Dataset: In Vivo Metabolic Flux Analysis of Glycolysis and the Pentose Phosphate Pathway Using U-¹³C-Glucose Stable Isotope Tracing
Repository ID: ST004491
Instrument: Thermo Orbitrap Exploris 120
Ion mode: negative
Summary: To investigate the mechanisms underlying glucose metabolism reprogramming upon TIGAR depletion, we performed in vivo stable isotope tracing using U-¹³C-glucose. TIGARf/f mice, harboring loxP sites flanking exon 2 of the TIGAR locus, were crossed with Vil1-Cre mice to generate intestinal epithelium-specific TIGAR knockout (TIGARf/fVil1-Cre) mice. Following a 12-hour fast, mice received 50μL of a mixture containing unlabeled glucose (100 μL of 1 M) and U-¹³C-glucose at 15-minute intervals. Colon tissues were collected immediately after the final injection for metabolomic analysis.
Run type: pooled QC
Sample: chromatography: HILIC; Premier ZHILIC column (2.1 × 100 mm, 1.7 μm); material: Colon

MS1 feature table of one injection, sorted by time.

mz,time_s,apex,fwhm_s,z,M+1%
107.0237,106,5.6e4,7,1,8
134.0233,106,3.0e4,6,-,-
135.0424,107,2.5e5,6,1,4
96.0203,107,2.5e5,4,-,-
121.0156,107,2.0e5,4,1,5
84.9907,107,1.8e5,5,-,-
145.0268,107,1.8e5,3,-,-
104.0128,107,1.6e5,3,1,5
112.9857,107,1.5e5,4,1,5
119.0237,107,1.3e5,6,-,-
109.0156,107,1.2e5,5,-,-
112.9993,107,6.6e4,9,-,-
108.0315,107,6.6e4,8,-,-
106.0285,107,5.8e4,5,-,-
114.9341,107,5.4e4,5,-,-
103.0175,107,3.4e4,6,-,-
107.0125,107,3.3e4,6,-,-
131.0236,107,3.2e4,6,-,-
123.0312,107,1.9e4,5,-,-
130.0284,107,1.9e4,6,-,-
85.9996,107,7.3e4,10,-,-
101.0244,107,7.0e4,3,-,-
82.0284,107,5.8e4,5,-,-
92.0254,107,5.2e4,4,-,-
90.0097,107,5.0e4,8,-,-
122.0346,107,4.0e4,2,-,-
98.0248,107,3.8e4,7,-,-
95.0363,107,1.9e4,5,-,-
134.8946,108,2.6e5,6,-,-
73.0295,108,2.1e5,6,-,-
88.0403,108,1.2e5,3,-,-
116.0717,108,6.5e4,7,-,-
98.9490,108,5.9e4,6,-,-
81.0346,108,2.2e4,7,-,-
114.9493,108,1.9e4,22,-,-
112.9857,108,1.6e5,2,-,-
127.0401,108,1.6e5,4,1,8
111.0200,108,1.4e5,6,-,-
85.0295,108,1.4e5,2,-,-
109.0156,108,1.1e5,5,-,-
104.0131,108,1.0e5,2,-,-
109.0296,108,3.2e4,4,-,-
83.0502,108,3.1e4,4,-,-
99.0451,108,3.0e4,4,-,-
145.0143,108,9.8e4,6,-,-
101.0608,108,6.2e4,9,-,-
145.0506,108,3.1e4,4,-,-
100.0404,108,3.0e4,3,-,-
130.0873,109,1.0e5,3,-,-
124.0074,109,2.4e4,10,-,-
115.0037,109,5.9e4,4,-,-
122.9757,109,3.4e4,12,-,-
118.9269,109,2.7e4,15,-,-
135.0424,110,1.2e5,4,-,-
85.0295,110,9.3e4,4,-,-
88.0404,111,1.2e5,3,-,-
126.0309,111,5.2e4,7,-,-
112.9862,112,1.4e5,2,-,-
80.9168,112,5.2e4,2,-,-
78.9189,112,5.1e4,3,-,-
99.9257,112,3.6e4,3,-,-
75.0087,112,3.0e4,8,-,-
94.9806,112,6.0e4,5,-,-
114.0564,112,4.3e4,2,-,-
128.0353,113,1.2e5,5,-,-
130.0873,113,1.1e5,5,-,-
74.0247,113,1.0e5,10,-,-
144.0666,113,7.2e4,7,1,8
135.0424,113,1.1e5,3,-,-
145.0268,113,8.2e4,8,-,-
126.9050,113,4.6e4,13,-,-
109.0156,114,5.8e4,3,-,-
98.9490,114,5.3e4,11,-,-
73.0295,115,1.7e5,2,-,-
80.9168,115,6.2e4,11,-,-
129.0193,116,1.4e5,2,-,-
85.0294,116,1.9e5,4,1,5
109.0156,116,5.8e4,9,-,-
99.9258,116,3.9e4,4,-,-
72.9931,117,2.6e4,4,-,-
85.9996,117,7.4e4,8,-,-
78.9189,117,6.0e4,7,-,-
112.9856,118,1.3e5,5,-,-
135.8948,118,5.4e4,8,1,8
86.0247,118,2.3e4,4,-,-
130.0510,118,8.3e4,3,1,4
147.0451,118,6.3e4,3,-,-
137.0356,118,4.2e4,4,1,8
115.9207,118,2.6e4,5,-,-
132.9002,118,2.6e4,9,-,-
118.9269,118,2.3e4,8,-,-
100.9336,118,2.2e4,4,-,-
157.0618,118,2.0e4,3,-,-
71.0138,119,1.4e5,5,-,-
136.8917,119,1.5e5,12,-,-
150.0421,120,2.6e5,3,1,6
133.0157,120,3.9e4,4,-,-
121.9440,121,1.9e4,11,-,-
158.9390,121,1.3e5,31,-,-
119.9470,121,4.6e4,12,-,-
